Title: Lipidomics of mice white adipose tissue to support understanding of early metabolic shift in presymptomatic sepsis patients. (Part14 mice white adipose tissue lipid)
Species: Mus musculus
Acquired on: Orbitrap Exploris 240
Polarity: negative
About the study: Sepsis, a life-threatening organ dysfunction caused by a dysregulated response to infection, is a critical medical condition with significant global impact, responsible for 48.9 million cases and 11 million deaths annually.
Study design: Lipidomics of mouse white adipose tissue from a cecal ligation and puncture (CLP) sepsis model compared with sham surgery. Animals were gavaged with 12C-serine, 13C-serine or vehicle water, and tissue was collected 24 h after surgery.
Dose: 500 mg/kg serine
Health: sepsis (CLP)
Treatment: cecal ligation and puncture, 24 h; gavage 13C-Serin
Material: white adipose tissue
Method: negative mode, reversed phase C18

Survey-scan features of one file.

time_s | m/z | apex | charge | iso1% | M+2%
691 | 1010.128 | 2.7e5 | 1 | 83 | 97
691 | 861.184 | 1.5e5 | 1 | 82 | 76
692 | 1006.105 | 3.0e5 | 1 | 82 | 67
692 | 980.015 | 3.0e5 | - | - | -
692 | 976.019 | 2.8e5 | - | - | -
692 | 949.158 | 1.7e5 | 1 | 84 | 88
692 | 1002.099 | 1.6e5 | 1 | 66 | 66
696 | 738.325 | 2.7e5 | 1 | 41 | 100
710 | 802.356 | 2.3e5 | 1 | 56 | 108
711 | 700.528 | 1.3e6 | 1 | 44 | -
711 | 844.607 | 1.1e6 | 1 | 49 | 15
711 | 1029.158 | 2.3e5 | - | - | -
713 | 792.554 | 2.0e5 | 1 | 55 | 19
714 | 1028.160 | 4.2e5 | - | - | -
714 | 1198.030 | 2.0e5 | 1 | 74 | 67
714 | 768.554 | 4.1e5 | 1 | 47 | 15
718 | 766.338 | 2.7e5 | 1 | 41 | 35
719 | 764.340 | 2.4e5 | - | - | -
721 | 219.892 | 1.6e5 | - | - | -
722 | 205.840 | 5.9e5 | - | - | -
722 | 207.837 | 5.8e5 | - | - | -
722 | 217.866 | 3.7e5 | - | - | -
722 | 229.920 | 3.3e5 | - | - | -
722 | 209.834 | 2.1e5 | - | - | -
722 | 231.917 | 2.0e5 | - | - | -
722 | 352.854 | 1.9e5 | - | - | -
722 | 303.939 | 1.9e5 | - | - | -
724 | 818.531 | 3.0e5 | 1 | 47 | 18
726 | 880.501 | 1.9e5 | 1 | 43 | 14
730 | 803.628 | 1.0e6 | 1 | 49 | -
730 | 1110.121 | 2.5e5 | 1 | 93 | -
730 | 726.544 | 2.4e5 | 1 | 50 | -
731 | 1028.187 | 4.0e5 | 1 | 83 | 104
731 | 1003.170 | 3.1e5 | 1 | 71 | 55
731 | 1128.170 | 2.8e5 | 1 | 94 | -
731 | 704.304 | 1.5e5 | 1 | 43 | -
732 | 1102.088 | 6.6e5 | 1 | 68 | 49
732 | 1079.188 | 6.0e5 | 1 | 96 | 95
732 | 1100.089 | 5.4e5 | 1 | 99 | -
732 | 965.194 | 4.2e5 | 1 | 88 | 87
732 | 700.309 | 4.1e5 | 1 | 42 | 96
732 | 893.155 | 3.3e5 | 1 | 79 | 59
732 | 1093.058 | 2.4e5 | - | - | -
732 | 710.338 | 2.2e5 | 1 | 43 | 62
732 | 829.643 | 1.7e5 | 1 | 59 | -
732 | 805.634 | 1.6e5 | 1 | 22 | -
733 | 1138.064 | 4.3e5 | 1 | 82 | 66
733 | 1136.065 | 2.9e5 | 1 | 100 | -
733 | 1001.171 | 2.6e5 | 1 | 87 | -
733 | 1090.060 | 2.1e5 | 1 | 94 | -
733 | 1112.121 | 2.0e5 | - | - | -
733 | 1127.169 | 3.6e5 | - | - | -
733 | 1092.058 | 3.5e5 | - | - | -
733 | 776.559 | 3.3e5 | 1 | 51 | 17
733 | 1094.057 | 2.1e5 | 1 | 60 | 39
733 | 1016.197 | 1.6e5 | 1 | 62 | 26
734 | 780.554 | 2.0e5 | 1 | 49 | 19
738 | 1062.066 | 1.5e5 | 1 | 76 | 56
738 | 1196.030 | 1.4e5 | 1 | 101 | -
739 | 1025.161 | 8.1e5 | 1 | 101 | 96
739 | 806.591 | 5.7e5 | 1 | 51 | 15
739 | 1198.029 | 2.3e5 | 1 | 85 | 65
753 | 726.325 | 9.1e5 | 1 | 47 | 95
753 | 730.320 | 3.4e5 | 1 | 36 | 14
753 | 738.351 | 3.2e5 | - | - | -
753 | 723.483 | 1.5e5 | 1 | 42 | -
755 | 655.496 | 3.6e5 | 1 | 37 | 9
755 | 736.354 | 4.8e5 | 1 | 39 | -
755 | 1042.136 | 1.7e5 | - | - | -
756 | 1034.097 | 4.8e5 | 1 | 79 | -
756 | 739.354 | 1.6e5 | - | - | -
757 | 1036.095 | 6.9e5 | 1 | 76 | 80
757 | 1096.106 | 1.6e5 | 1 | 63 | 63
757 | 727.547 | 4.5e5 | 1 | 29 | -
757 | 1051.117 | 2.6e5 | - | - | -
757 | 1040.229 | 2.4e5 | - | - | -
757 | 1069.204 | 1.8e5 | - | - | -
758 | 1065.187 | 6.3e5 | 1 | 87 | 51
758 | 1160.054 | 1.6e5 | - | - | -
759 | 1142.148 | 2.2e5 | 1 | 61 | 46
759 | 727.458 | 2.1e5 | - | - | -
759 | 963.269 | 1.5e5 | 1 | 92 | -
759 | 1025.161 | 1.2e6 | 1 | 95 | 90
759 | 726.544 | 9.6e5 | - | - | -
759 | 1007.235 | 2.2e5 | 1 | 86 | 89
759 | 1061.143 | 1.9e5 | 1 | 69 | 81
759 | 1090.155 | 1.6e5 | 1 | 69 | 34
759 | 752.559 | 1.6e5 | 1 | 46 | -
759 | 1052.164 | 1.5e5 | - | - | -
760 | 855.659 | 1.1e6 | 1 | 55 | 16
760 | 1064.186 | 7.5e5 | - | - | -
760 | 1050.121 | 4.5e5 | - | - | -
760 | 1070.207 | 2.3e5 | - | - | -
760 | 1104.140 | 2.0e5 | 1 | 87 | 108
760 | 1139.153 | 2.7e5 | 1 | 93 | 105
760 | 1068.200 | 2.6e5 | - | - | -
760 | 901.597 | 2.6e5 | - | - | -
760 | 1162.052 | 2.1e5 | - | - | -
760 | 822.578 | 1.8e5 | 1 | 71 | -
762 | 1040.090 | 1.9e5 | - | - | -
763 | 1161.055 | 2.0e5 | - | - | -
763 | 1163.053 | 1.5e5 | - | - | -
763 | 1172.082 | 1.4e5 | 1 | 61 | -
763 | 962.564 | 2.6e5 | 1 | 63 | -
763 | 1030.552 | 2.0e5 | - | - | -
764 | 900.594 | 5.7e5 | - | - | -
764 | 968.580 | 1.6e5 | 1 | 65 | -
764 | 756.554 | 3.4e5 | - | - | -
764 | 1052.172 | 2.5e5 | 1 | 92 | -
765 | 1070.093 | 2.5e5 | 1 | 79 | -
765 | 835.616 | 1.8e5 | - | - | -
766 | 829.643 | 5.0e5 | 1 | 51 | -
766 | 1060.068 | 2.2e5 | 1 | 90 | -
766 | 1051.175 | 2.1e5 | - | - | -
766 | 1064.066 | 2.0e5 | 1 | 66 | -
766 | 757.558 | 1.7e5 | - | - | -
767 | 1072.094 | 2.7e5 | 1 | 65 | -
768 | 1062.066 | 3.7e5 | 1 | 66 | -
768 | 341.049 | 2.2e5 | - | - | -
770 | 1090.060 | 6.6e5 | 1 | 108 | -
771 | 1092.058 | 9.4e5 | 1 | 78 | 68
771 | 1085.170 | 2.5e5 | - | - | -
771 | 1116.139 | 1.7e5 | - | - | -
772 | 1015.198 | 1.3e6 | 1 | 45 | -
774 | 1007.166 | 2.5e5 | - | - | -
774 | 1017.196 | 2.5e5 | 1 | 43 | -
778 | 794.570 | 4.5e5 | 1 | 52 | 19
778 | 261.892 | 2.9e5 | - | - | -
780 | 680.515 | 1.8e5 | - | - | -
780 | 749.499 | 2.6e5 | - | - | -
782 | 610.541 | 3.5e5 | 1 | 37 | -
782 | 1058.225 | 2.7e5 | 1 | 91 | 61
783 | 1057.224 | 2.4e5 | - | - | -
783 | 600.512 | 1.6e5 | - | - | -
784 | 856.662 | 1.8e5 | - | - | -
784 | 1137.071 | 1.6e5 | - | - | -
784 | 1172.084 | 1.5e5 | - | - | -
785 | 1110.117 | 1.0e6 | 1 | 97 | 88
785 | 1092.058 | 8.6e5 | 1 | 72 | 57
785 | 1090.061 | 6.3e5 | 1 | 87 | -
785 | 1160.052 | 2.8e5 | - | - | -
785 | 1290.171 | 2.6e5 | 1 | 108 | 85
785 | 1151.024 | 2.2e5 | - | - | -
785 | 1127.172 | 2.1e5 | 1 | 76 | 63
785 | 1118.139 | 1.4e5 | - | - | -
785 | 1161.052 | 3.5e5 | - | - | -
785 | 1037.195 | 2.8e5 | 1 | 71 | 75
785 | 1152.021 | 2.6e5 | 1 | 78 | 84
785 | 1055.091 | 1.9e5 | 1 | 76 | -
785 | 1058.089 | 1.5e5 | 1 | 88 | -
786 | 1063.137 | 7.9e5 | 1 | 70 | 49
786 | 1061.138 | 6.7e5 | 1 | 103 | -
786 | 1162.049 | 4.4e5 | 1 | 77 | -
786 | 1090.152 | 4.2e5 | 1 | 66 | -
786 | 1171.082 | 2.4e5 | - | - | -
786 | 1024.178 | 1.9e5 | - | - | -
786 | 1126.173 | 1.7e5 | - | - | -
786 | 1150.024 | 1.7e5 | - | - | -
786 | 1151.188 | 1.6e5 | - | - | -
787 | 921.150 | 2.4e5 | 1 | 71 | 65
787 | 1289.170 | 2.1e5 | - | - | -
787 | 805.104 | 9.7e5 | - | - | -
787 | 1016.197 | 5.5e5 | 1 | 52 | -
787 | 1229.204 | 3.6e5 | 1 | 101 | -
787 | 897.153 | 3.5e5 | 1 | 54 | -
787 | 807.102 | 2.6e5 | - | - | -
787 | 775.347 | 2.3e5 | 1 | 57 | 73
787 | 939.107 | 1.7e5 | - | - | -
787 | 995.079 | 1.5e5 | - | - | -
788 | 749.499 | 7.2e5 | 1 | 45 | -
788 | 339.200 | 5.4e5 | - | - | -
788 | 461.116 | 2.3e5 | - | - | -
788 | 1078.165 | 2.1e5 | - | - | -
788 | 830.646 | 2.1e5 | - | - | -
788 | 508.876 | 2.1e5 | - | - | -
788 | 1130.263 | 1.8e5 | 1 | 76 | -
788 | 502.859 | 1.5e5 | - | - | -
789 | 762.369 | 1.3e6 | 1 | 41 | 70
789 | 756.336 | 7.5e5 | 1 | 43 | -
789 | 491.359 | 5.2e5 | 1 | 39 | -
789 | 1223.183 | 4.6e5 | - | - | -
789 | 492.109 | 4.4e5 | - | - | -
789 | 1121.205 | 3.9e5 | - | - | -
789 | 1193.096 | 3.7e5 | - | - | -
789 | 297.153 | 3.1e5 | - | - | -
789 | 1191.096 | 2.4e5 | - | - | -
789 | 1310.869 | 2.4e5 | - | - | -
789 | 1100.187 | 2.1e5 | - | - | -
789 | 1308.868 | 1.9e5 | - | - | -
789 | 718.538 | 1.8e5 | - | - | -
789 | 1220.129 | 1.7e5 | - | - | -
789 | 772.398 | 1.1e6 | 1 | 38 | 40
789 | 680.515 | 1.1e6 | - | - | -
789 | 1236.146 | 1.0e6 | 1 | 98 | 74
789 | 627.476 | 9.7e5 | 1 | 40 | 39
789 | 1087.218 | 8.5e5 | - | - | -
789 | 325.184 | 8.3e5 | - | - | -
789 | 1235.144 | 8.0e5 | - | - | -
789 | 311.169 | 7.8e5 | - | - | -
789 | 235.926 | 7.4e5 | - | - | -
